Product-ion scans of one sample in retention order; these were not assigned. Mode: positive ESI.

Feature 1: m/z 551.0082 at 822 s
strong (>30%): 115.9600 470.9845 526.9931 527.9964 536.9943
medium (5-30%): 133.9695 135.9702 164.9849 166.0281 206.9314 214.9275 230.8968 288.0413 301.0268 305.8561 340.7432 343.7188 372.8896 383.8280 398.2814 402.2604 407.0531 459.2812 479.8294 482.0037 483.1028 492.2688 508.7448 510.0022 518.9955 519.5082 526.4944 527.4783 528.5088 535.9918 537.9949

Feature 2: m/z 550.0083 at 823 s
strong (>30%): 115.9607 133.9712 519.0084 526.9957 527.4996 528.4839 536.9935
medium (5-30%): 95.0097 124.0108 140.9176 182.9267 193.0815 201.9468 216.0669 224.9725 227.9358 238.9524 247.9330 310.3634 354.1609 367.3549 369.9380 389.9373 449.1880 449.3186 468.7032 470.9850 471.7375 484.8094 487.7530 510.5103 526.4830 527.9875 529.4973 532.7879 537.9965

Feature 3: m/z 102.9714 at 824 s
strong (>30%): 79.0191 88.0239 97.0291
weak (<5%): 81.0172 88.1017 89.0291 90.0206 99.0231 100.0312

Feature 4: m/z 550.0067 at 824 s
strong (>30%): 115.9600 470.9759 472.9502 518.9969 526.5037 526.9886 527.4893 527.9909 535.5064 537.9923
medium (5-30%): 95.0104 133.9677 149.0168 151.9827 159.0189 168.0104 189.9549 246.9222 274.9936 338.1058 364.3849 438.4898 441.5014 450.8365 450.8800 471.4977 476.3098 483.4217 483.7937 489.2845 498.3720 498.5030 500.4034 507.4916 511.0218 536.9933

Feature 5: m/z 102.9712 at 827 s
strong (>30%): 79.0196 88.0243 97.0293
weak (<5%): 89.0278 90.0197 98.0290 100.0344

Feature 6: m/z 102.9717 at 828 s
strong (>30%): 79.0191 88.0243 97.0292
weak (<5%): 87.9782 88.0492 89.0241 98.0286 100.0319

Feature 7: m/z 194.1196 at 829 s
strong (>30%): 136.0493 194.1190
medium (5-30%): 84.9387 84.9662 98.9900 102.9497 107.0516 107.9573 109.9626 118.9217 125.0815 125.9682 131.9551 133.0869 133.9641 135.0443 136.9324 138.0670 139.0068 144.9784 145.8987 151.9461 152.9346 153.0512 153.1308 158.0219 158.9895 164.9845 165.0046 169.9602 172.9479 177.0202 178.0334 179.9146 183.9157 189.0464

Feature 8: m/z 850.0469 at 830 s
strong (>30%): 808.0001
medium (5-30%): 236.9588 675.9706 809.0024 850.0461
weak (<5%): 185.9512 210.9685 225.9289 234.9609 245.9375 246.9147 248.9148 279.9641 355.7062 359.9502 376.0704 381.2494 422.6701 442.7129 451.9494 454.1834 543.9537 551.2292 578.1566 608.5691 617.1340 656.9876 669.8948 672.1799 690.3318 721.0881 758.6774 778.4976 778.7773 807.9030 817.8492

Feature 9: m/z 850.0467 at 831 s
strong (>30%): 808.0027
medium (5-30%): 563.9714 675.9774 808.9999 850.0458
weak (<5%): 129.0230 185.9520 215.9700 227.9213 248.9966 315.9511 342.7148 342.9438 347.8162 356.6743 412.9341 424.8599 456.9528 471.4006 493.1656 524.9611 530.6332 543.9634 657.3725 658.2695 677.9752 683.1758 686.3079 726.3572 729.3806 763.5533 774.4376 808.0907 810.0166 816.9839 838.6240

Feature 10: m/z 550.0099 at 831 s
strong (>30%): 526.9897 527.4900
medium (5-30%): 95.0141 115.9579 116.9619 121.9908 133.9679 134.9734 135.9820 150.0110 151.9794 166.9425 180.8775 191.8654 229.9193 234.9146 247.0057 249.8996 307.3224 420.2773 431.5264 433.9409 458.3342 466.2008 499.2810 501.5305 508.9456 509.0023 519.0080 519.5129 526.5034 527.9911 528.5157 529.0192 538.0140 548.2073

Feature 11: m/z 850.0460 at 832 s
strong (>30%): 808.0006 850.0505
medium (5-30%): 236.9634 245.9383 246.9172 247.9340 299.9325 348.9868 418.1322 451.9478 546.8585 675.9798 710.1887 711.6220 735.6064 809.0087
weak (<5%): 164.9615 208.9626 212.9255 214.9145 221.0447 238.9610 250.0561 266.9255 296.9987 317.9294 318.8972 319.9273 320.8063 499.8135 571.3376 625.7214 656.6976 684.9824 749.2742 779.4949

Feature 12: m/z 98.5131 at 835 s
strong (>30%): 87.0053 96.0110
medium (5-30%): 77.9997 82.9997
weak (<5%): 79.0001 89.9661 90.9483 97.0086

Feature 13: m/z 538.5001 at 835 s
strong (>30%): 498.4910 507.4998
medium (5-30%): 151.9471 170.9875 212.9939 231.9628 232.9173 247.9339 249.0012 267.8387 289.8345 302.9292 303.3266 309.2801 321.9383 330.9562 338.3259 340.3589 373.9068 393.3015 422.8768 431.6556 434.9511 449.8130 453.7873 468.9495 473.7825 476.3028 480.4703 489.2865 495.9048 507.6637 507.9963 508.0427 516.5037 530.7356

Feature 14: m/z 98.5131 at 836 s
strong (>30%): 87.0059 96.0107
medium (5-30%): 78.0003 82.9961 88.0083
weak (<5%): 79.0195 80.9405 85.9419 87.0801 88.9575 93.0406 95.0128 96.0419

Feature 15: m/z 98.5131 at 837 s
strong (>30%): 87.0048 96.0103
medium (5-30%): 77.9996 79.0181
weak (<5%): 75.1104 82.9965 88.0259 89.0000 89.9410 95.9263 96.0396 96.0710 97.0094

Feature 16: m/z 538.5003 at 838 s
strong (>30%): 498.4995 507.4966
medium (5-30%): 123.0809 139.0058 150.9659 188.9654 213.8478 219.8763 226.8694 250.9107 259.9317 274.9566 290.8770 315.9398 327.1597 346.8589 365.8255 418.8298 426.0342 428.7562 430.7676 431.7315 438.2599 442.7837 460.4983 467.9991 480.0292 489.8062 497.0175 498.9983 504.2679 507.9926 510.0001 516.4820 518.9980 519.4875

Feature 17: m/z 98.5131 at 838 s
strong (>30%): 87.0051 96.0099
medium (5-30%): 78.0000 86.0071
weak (<5%): 82.9952 87.9276 88.0260 90.9484 94.0437

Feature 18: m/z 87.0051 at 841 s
strong (>30%): 87.0049
medium (5-30%): 77.9989 82.9987

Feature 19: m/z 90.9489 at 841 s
strong (>30%): 87.0057 88.0248
medium (5-30%): 74.9751 77.9978 79.9970 86.0170

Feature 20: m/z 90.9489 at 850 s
strong (>30%): 79.0189 88.0234
medium (5-30%): 87.0034 90.9494

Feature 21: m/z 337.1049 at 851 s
strong (>30%): 337.1081
medium (5-30%): 84.9614 99.9864 147.0327 157.0173 160.8846 189.0330 189.8826 195.0190 208.9756 216.9493 218.8400 230.9582 236.9314 238.9058 240.9694 248.0172 248.8524 250.9836 251.8503 256.0256 261.8962 262.9967 271.8675 272.8376 279.1582 281.8904 292.9498 295.8849 302.0467 308.8554 313.8911 331.2097
weak (<5%): 221.0446

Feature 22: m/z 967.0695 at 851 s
strong (>30%): 922.0093 923.0232
medium (5-30%): 215.9722 229.9180 252.9304 321.9316 322.8715 342.9132 346.9670 388.7058 401.6983 413.9412 457.8323 496.8540 525.9745 546.8511 569.8713 590.5440 663.5361 674.6103 705.8439 718.6448 759.6379 798.5687 829.0986 829.2798 854.4881 855.5528 864.2198 867.5435 872.2915 873.0854 887.5217 904.6277 923.8128 924.0459

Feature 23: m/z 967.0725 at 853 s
strong (>30%): 922.0082
medium (5-30%): 173.9938 243.9357 294.7949 330.8724 340.9213 350.2366 352.8806 416.8775 546.9717 553.2202 573.7075 591.1420 610.6458 667.7441 676.6090 778.5510 915.5764 922.1216 923.0111 924.0114 927.4301 955.4636
weak (<5%): 317.9390 401.7677 450.7923 479.8007 545.9570 556.1163 572.7473 600.6680 678.0261 790.0089 815.5820 888.9252 900.4521

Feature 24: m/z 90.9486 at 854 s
strong (>30%): 88.0241 90.9477
medium (5-30%): 87.0050 88.1102

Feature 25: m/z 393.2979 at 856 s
strong (>30%): 393.3026
medium (5-30%): 84.9619 108.9760 131.9643 132.9777 149.0151 149.0314 168.9110 168.9490 186.9043 195.1281 210.9243 236.9150 244.9635 249.8566 267.9373 277.0573 282.0486 284.9205 296.9522 308.7657 309.1560 311.1675 311.9385 323.8848 336.9694 345.1878 345.8397 347.1880 347.9485 351.8220 351.8966 371.1882 372.9246 373.2499 382.8757

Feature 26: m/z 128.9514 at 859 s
strong (>30%): 128.9513
medium (5-30%): 84.0869 86.9668 88.9593 88.9662 96.9626 100.9996 106.0292 108.9613 120.0228 122.9747
weak (<5%): 117.9397

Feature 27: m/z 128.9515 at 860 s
strong (>30%): 128.9508
medium (5-30%): 84.0458 86.0177 88.9691 90.9481 96.0354 99.9466 115.0192 117.0084 118.0378 121.9542

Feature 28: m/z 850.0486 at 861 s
strong (>30%): 808.0001
medium (5-30%): 675.9710 809.0015 810.0026 850.0442
weak (<5%): 128.9720 175.9886 188.0087 227.9258 234.9668 236.9591 238.0071 238.9567 246.9257 248.9281 269.0595 290.9283 299.9232 339.9338 342.8178 431.6767 499.6798 503.3731 543.9595 551.5383 564.9684 586.7317 622.0505 693.9923 703.9514 723.2740 727.3863 733.4078 765.6100 802.9203 807.9236

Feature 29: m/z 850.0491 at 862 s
strong (>30%): 808.0023
medium (5-30%): 238.9575 248.9095 359.9451 655.9941 675.9836 809.0088 850.0588
weak (<5%): 154.9983 155.9859 228.9084 228.9283 236.9596 245.9349 256.9722 257.9377 292.9359 299.9329 317.9414 342.9162 383.9521 386.8090 431.9443 484.6778 503.9465 508.1685 583.9706 601.1934 664.6858 673.7684 692.2271 722.6728 756.3054 791.2377 807.3471 810.0104

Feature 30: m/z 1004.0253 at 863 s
strong (>30%): 943.9914
medium (5-30%): 83.0216 151.9808 847.1955 944.9940 946.0018
weak (<5%): 157.0851 208.9646 229.9247 349.9256 365.4063 415.3896 466.3395 508.0234 538.2122 538.6785 622.0413 626.7006 650.7869 674.6102 684.1959 724.8050 760.5986 784.9662 790.0186 827.9399 901.3096 902.0715 923.0276 943.8935 949.5361 1002.0331

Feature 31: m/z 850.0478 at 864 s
strong (>30%): 808.0016
medium (5-30%): 675.9764 808.9998 850.0527
weak (<5%): 135.9875 149.9501 154.9984 161.0313 210.9231 215.9640 224.8952 226.9173 228.9173 237.9551 248.9138 256.9717 258.9612 275.9571 300.9292 330.8086 354.1513 411.9442 451.9468 483.8456 503.9429 523.9611 533.7542 543.9559 577.2331 644.0135 676.9773 694.0281 698.8712 709.6912 709.8597 783.9408

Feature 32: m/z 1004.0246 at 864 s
strong (>30%): 943.9875
medium (5-30%): 868.7827 944.9980 946.0040
weak (<5%): 83.0240 86.0985 88.0751 229.9174 247.9355 291.9366 323.8239 336.9647 415.8498 465.7405 520.7632 528.8816 586.9544 590.6605 609.7488 610.6270 620.5774 657.7057 691.6317 720.0338 723.5945 757.2804 796.4799 803.6541 814.0061 836.1646 857.0970 921.9694 943.7809 944.3068 946.9169 1000.9706

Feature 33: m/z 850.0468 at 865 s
strong (>30%): 808.0002
medium (5-30%): 248.9144 675.9739 808.9969 850.0562
weak (<5%): 83.0262 175.9874 194.9871 208.8526 214.0056 227.9247 247.9266 299.9350 310.9108 317.9389 338.9319 360.8817 431.9554 433.9536 434.9443 440.9797 471.9561 480.2993 566.0522 566.8563 583.9825 650.1865 655.9769 669.7959 672.5922 688.6401 697.2404 699.8447 772.9426 806.4820 808.4565

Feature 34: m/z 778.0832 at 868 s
strong (>30%): 693.9913
medium (5-30%): 111.9128 183.9511 210.9227 235.9713 246.9190 247.9291 265.9142 323.7640 347.9962 376.1702 410.9572 442.7788 453.0978 456.4109 515.7698 523.9070 561.9912 563.9755 579.9858 608.8989 613.7487 619.4379 622.0138 630.5135 661.8552 669.3856 688.7570 689.6675 690.1181 694.9922 695.8897 716.4210 735.8793 736.0425 778.0812

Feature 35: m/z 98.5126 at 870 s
strong (>30%): 87.0051 96.0097
medium (5-30%): 77.9991 79.0209 82.0281 82.9998 86.0063
weak (<5%): 90.9468

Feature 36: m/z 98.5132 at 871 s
strong (>30%): 87.0058 96.0095
medium (5-30%): 77.9999 86.0064 95.0126 97.0106

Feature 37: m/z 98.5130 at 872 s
strong (>30%): 86.0081 87.0050 96.0099
medium (5-30%): 78.0015 80.9483 95.0132

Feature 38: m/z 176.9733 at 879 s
strong (>30%): 117.9344 128.9519 135.9461 146.9631 158.9659 176.9711
medium (5-30%): 84.9595 90.9483 106.9926 113.9638 122.0161 125.0028 131.0018 132.0029 132.9990 142.9725 145.9396 147.9543 148.9751 149.0099 150.0170 152.9612 154.9382 158.0213 159.0138 159.9693 160.0017 167.0013 167.0291 169.0278
weak (<5%): 124.9686 160.9550 160.9756

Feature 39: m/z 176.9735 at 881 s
strong (>30%): 84.9616 128.9538 131.0052 135.9483 146.9604 149.0154 150.0141 158.9598 176.9757
medium (5-30%): 89.9650 90.9505 98.9736 106.9915 112.9913 116.9787 117.9347 122.0183 125.0044 127.0000 129.9504 129.9859 130.9646 134.0144 139.9373 141.9570 145.9510 146.9972 148.9960 151.0876 153.0204 159.9465 159.9711 167.0287 169.9449
weak (<5%): 99.9474

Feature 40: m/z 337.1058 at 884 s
strong (>30%): 337.1103
medium (5-30%): 131.9968 144.8637 163.9734 200.8769 202.8898 209.0223 218.0773 220.9679 227.8501 249.0235 253.8612 266.0833 267.0941 274.9857 279.1562 280.8350 285.8840 291.8507 295.1898 303.8808 308.8777 311.8911 312.8390 314.9060 320.2265

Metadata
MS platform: maXis 4G
Sample: run type: blank
Project: Nobel twin study blood plasma
